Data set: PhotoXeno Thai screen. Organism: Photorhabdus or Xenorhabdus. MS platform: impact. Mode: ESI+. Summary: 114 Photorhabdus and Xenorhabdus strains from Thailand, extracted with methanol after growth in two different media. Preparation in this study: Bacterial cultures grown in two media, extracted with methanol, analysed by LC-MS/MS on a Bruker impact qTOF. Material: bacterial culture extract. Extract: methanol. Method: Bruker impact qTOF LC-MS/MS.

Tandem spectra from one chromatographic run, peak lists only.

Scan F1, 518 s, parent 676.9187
102.066:445 117.090:184 124.080:491 133.085:999 144.076:207 146.093:358 155.099:219 168.107:181 177.112:449 188.103:184

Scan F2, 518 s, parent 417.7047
100.111:395 119.085:796 196.134:216 220.168:590 276.710:828 288.205:218 326.244:557 340.259:435 368.174:301 417.707:999

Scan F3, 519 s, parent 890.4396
120.080:167 301.155:260 302.158:52 346.180:123 425.276:229 426.278:55 443.232:999 444.235:221 445.233:55 448.223:65

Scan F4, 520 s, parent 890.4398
120.080:156 301.154:245 302.158:45 346.179:106 425.275:284 426.279:60 443.232:999 444.235:223 445.232:52 448.223:72

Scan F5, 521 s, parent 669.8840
102.066:300 124.079:272 133.085:615 177.112:275 253.155:959 271.166:501 342.238:333 370.234:999 501.273:256 570.329:257

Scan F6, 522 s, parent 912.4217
301.154:30 425.275:59 443.232:134 444.234:48 612.284:43 813.359:122 813.409:80 814.360:60 814.416:45 912.423:999

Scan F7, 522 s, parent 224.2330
95.085:584 109.101:374 118.922:251 125.071:292 128.940:238 134.955:238 150.954:306 181.099:313 215.063:265 224.235:999

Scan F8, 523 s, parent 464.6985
358.652:348 359.156:191 368.162:129 391.168:129 392.191:350 392.695:135 415.171:553 415.194:999 415.669:241 415.697:478

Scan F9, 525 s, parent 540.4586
99.079:94 102.066:591 124.080:597 133.085:999 144.076:205 146.093:234 155.099:141 166.090:87 177.112:332 540.464:96

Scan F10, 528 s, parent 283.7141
191.086:89 192.093:400 193.095:62 203.085:115 204.091:61 205.102:199 220.088:999 221.092:112 235.112:166 236.115:53

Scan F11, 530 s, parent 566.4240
102.066:736 115.074:72 117.090:115 124.080:690 133.085:999 144.076:84 146.093:280 155.098:159 168.107:89 177.112:321

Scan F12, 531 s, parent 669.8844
200.128:161 253.155:810 271.165:483 342.239:322 370.234:999 371.237:194 501.274:312 570.329:278 570.830:163 669.888:167

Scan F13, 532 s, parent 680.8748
124.080:310 133.085:565 200.128:291 219.149:771 253.155:948 271.165:568 342.239:336 370.234:873 581.320:340 680.878:999

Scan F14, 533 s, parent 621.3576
102.066:678 124.080:722 133.085:999 146.093:470 155.099:357 168.107:241 177.112:522 253.155:464 271.165:307 370.234:453

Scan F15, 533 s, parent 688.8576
102.066:115 124.080:138 133.085:223 146.094:96 155.098:59 168.106:69 177.112:106 219.149:79 253.155:58 688.862:999

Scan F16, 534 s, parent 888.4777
120.079:183 301.155:282 319.164:83 328.223:105 425.275:999 426.278:245 441.270:396 442.274:74 443.234:102 448.222:100

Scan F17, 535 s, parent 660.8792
102.066:783 124.080:809 133.086:999 146.093:442 177.112:635 225.123:333 243.135:286 342.203:452 657.882:497 658.387:291

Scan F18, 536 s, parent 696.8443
102.066:546 117.091:253 124.080:510 133.085:999 146.093:379 168.107:258 177.112:670 256.263:449 692.371:261 696.851:612

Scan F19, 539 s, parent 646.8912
99.079:170 102.066:453 117.090:242 124.080:470 133.085:999 146.093:249 155.099:226 168.107:159 177.112:446 256.264:297

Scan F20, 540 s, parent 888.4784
120.080:247 301.154:330 328.223:135 423.259:173 425.276:999 426.279:202 441.271:577 442.275:155 443.234:138 795.403:170

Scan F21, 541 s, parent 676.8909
102.066:404 117.090:207 124.080:498 133.085:999 144.076:191 146.093:284 177.112:491 253.155:392 271.165:246 370.234:432

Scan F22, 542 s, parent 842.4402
120.080:137 253.155:155 326.153:114 346.179:178 425.221:158 443.232:999 444.235:229 655.326:200 673.336:137 842.443:198

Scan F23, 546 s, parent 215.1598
98.058:348 102.928:266 115.053:322 134.955:272 158.099:291 177.067:291 183.148:373 190.077:335 191.086:999 192.090:335

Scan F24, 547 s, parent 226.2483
97.100:999 104.007:163 106.066:153 113.950:130 115.053:256 119.048:139 124.969:205 184.921:195 202.082:158 224.120:135

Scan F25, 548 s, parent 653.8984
129.101:299 200.128:277 239.139:279 328.223:376 329.182:165 356.218:999 357.221:185 469.302:511 554.342:277 554.844:157

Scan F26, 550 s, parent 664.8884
102.066:597 117.090:500 124.080:387 133.085:915 146.093:379 177.112:464 200.128:359 356.218:728 370.234:464 664.891:999

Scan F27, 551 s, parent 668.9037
102.067:509 117.090:498 124.080:390 133.085:999 146.093:245 177.112:442 221.139:201 253.154:238 356.219:251 370.233:365

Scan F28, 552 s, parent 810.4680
133.086:407 146.093:193 177.112:441 213.159:205 326.244:999 340.260:254 418.201:291 439.326:350 453.342:241 566.425:196

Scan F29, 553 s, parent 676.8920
253.155:803 271.165:425 329.182:155 356.254:322 384.249:999 385.252:205 515.289:323 577.336:253 577.838:158 676.896:169

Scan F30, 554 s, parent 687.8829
102.066:448 117.090:279 124.080:450 133.085:999 146.093:337 155.098:202 177.112:564 253.155:290 384.249:283 687.885:400

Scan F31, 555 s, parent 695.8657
99.079:193 102.066:448 117.090:226 124.080:533 133.085:999 146.093:366 166.090:180 177.112:560 221.139:199 695.870:354

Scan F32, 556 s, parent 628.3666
102.066:608 117.090:218 124.080:588 133.085:999 144.076:157 146.093:399 155.099:257 168.107:155 177.112:557 221.138:183

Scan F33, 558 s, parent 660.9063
102.066:529 117.090:299 124.080:534 133.085:999 146.093:349 155.098:206 177.112:519 253.154:292 370.233:457 483.318:200

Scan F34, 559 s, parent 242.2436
95.084:196 97.100:101 98.059:123 109.099:133 120.080:160 154.072:43 157.063:50 217.132:44 226.254:71 240.268:999

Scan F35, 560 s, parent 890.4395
120.080:154 172.112:103 301.155:244 326.153:112 346.179:172 425.221:169 443.232:999 444.235:224 655.326:115 890.441:155

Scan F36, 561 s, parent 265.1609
95.084:999 97.101:230 109.100:328 111.089:79 123.116:80 152.071:69 191.086:29 192.095:32 252.269:932 263.246:102

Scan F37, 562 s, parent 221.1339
118.922:233 134.955:381 146.060:296 152.062:152 165.069:215 189.076:224 191.087:999 192.091:282 192.141:139 203.078:170

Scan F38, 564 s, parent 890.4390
120.080:134 301.154:208 326.153:113 346.179:179 425.221:171 443.232:999 444.235:232 655.325:165 673.336:105 890.441:219

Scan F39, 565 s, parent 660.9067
102.066:566 117.090:357 124.080:556 133.085:999 146.093:339 177.112:547 221.139:284 253.154:376 271.166:238 370.233:393

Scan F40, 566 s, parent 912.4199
326.243:43 439.327:19 443.232:22 464.701:70 465.206:56 472.687:25 612.281:17 813.357:74 814.360:36 912.421:999

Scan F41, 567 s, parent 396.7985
95.059:219 101.069:250 123.113:332 129.065:238 130.049:999 147.075:593 217.197:180 235.202:230 377.307:340 393.302:191

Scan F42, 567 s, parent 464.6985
100.111:77 290.724:129 340.261:50 347.267:120 391.168:75 392.164:83 403.809:53 415.169:179 415.670:54 464.701:999

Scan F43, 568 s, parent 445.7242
100.111:333 104.051:238 120.080:999 153.102:169 172.113:163 190.123:903 201.105:313 229.100:185 301.154:340 346.179:184

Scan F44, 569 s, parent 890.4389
120.080:106 301.154:174 326.153:98 346.179:147 425.221:171 443.232:999 444.235:224 655.325:160 673.336:117 890.440:256

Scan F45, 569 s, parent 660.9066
102.066:489 124.080:438 133.085:957 146.093:313 177.112:505 253.155:394 342.239:399 370.233:999 483.317:566 561.350:277

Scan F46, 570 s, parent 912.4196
99.080:25 102.066:27 124.080:60 133.086:92 144.076:26 177.112:47 326.244:30 465.213:30 813.359:66 912.422:999

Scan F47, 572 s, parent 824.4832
120.080:131 253.155:151 308.197:130 328.223:138 407.265:180 425.275:999 426.278:215 637.370:193 655.380:127 824.487:202

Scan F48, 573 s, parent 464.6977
100.111:628 227.176:448 235.181:384 283.717:999 284.220:395 340.259:667 347.267:867 347.769:423 403.810:530 404.311:302

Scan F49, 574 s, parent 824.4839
120.080:113 253.155:138 308.197:141 328.223:120 407.265:192 425.275:999 426.279:204 637.370:169 655.381:133 824.487:221

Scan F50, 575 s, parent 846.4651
100.111:181 210.149:83 224.165:103 340.260:478 341.263:109 354.276:202 467.359:241 468.361:87 594.459:86 846.468:999

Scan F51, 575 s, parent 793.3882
102.066:341 120.080:538 124.080:349 133.085:640 301.155:888 346.179:999 420.228:340 448.222:349 576.284:438 793.389:376

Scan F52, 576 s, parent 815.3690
102.066:103 117.090:102 124.080:108 133.085:273 166.091:61 168.107:56 177.112:90 716.305:120 717.310:72 815.373:999

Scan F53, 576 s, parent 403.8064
100.110:309 227.175:297 274.253:675 283.718:424 284.221:320 292.265:999 340.258:656 347.268:490 362.352:363 387.334:351

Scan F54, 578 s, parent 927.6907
196.133:131 210.148:109 213.160:124 326.244:999 327.246:211 340.259:411 439.328:440 453.344:235 552.412:143 566.428:116

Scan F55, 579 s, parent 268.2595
95.084:999 97.100:129 97.966:105 109.053:85 109.099:244 120.065:99 152.068:268 210.222:97 252.270:272 266.283:995

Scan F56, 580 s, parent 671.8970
102.066:532 124.080:512 133.085:989 146.093:476 177.112:524 253.155:899 271.165:528 342.238:359 370.234:966 671.900:999

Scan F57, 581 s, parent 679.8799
102.067:454 117.090:225 124.080:473 133.085:741 146.093:315 177.112:412 221.138:197 253.154:172 384.249:207 679.884:999

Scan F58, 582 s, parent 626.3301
102.066:553 117.090:109 124.080:394 133.085:656 144.076:90 146.093:223 155.098:135 166.091:62 177.112:222 626.334:999

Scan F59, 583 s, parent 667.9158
102.066:571 117.090:260 124.080:515 133.085:999 146.093:314 155.098:196 177.112:502 221.139:211 253.154:256 370.233:283

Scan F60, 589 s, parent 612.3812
102.067:619 117.090:346 124.080:708 133.085:999 146.093:403 155.098:381 168.107:239 177.112:675 199.124:178 221.138:160
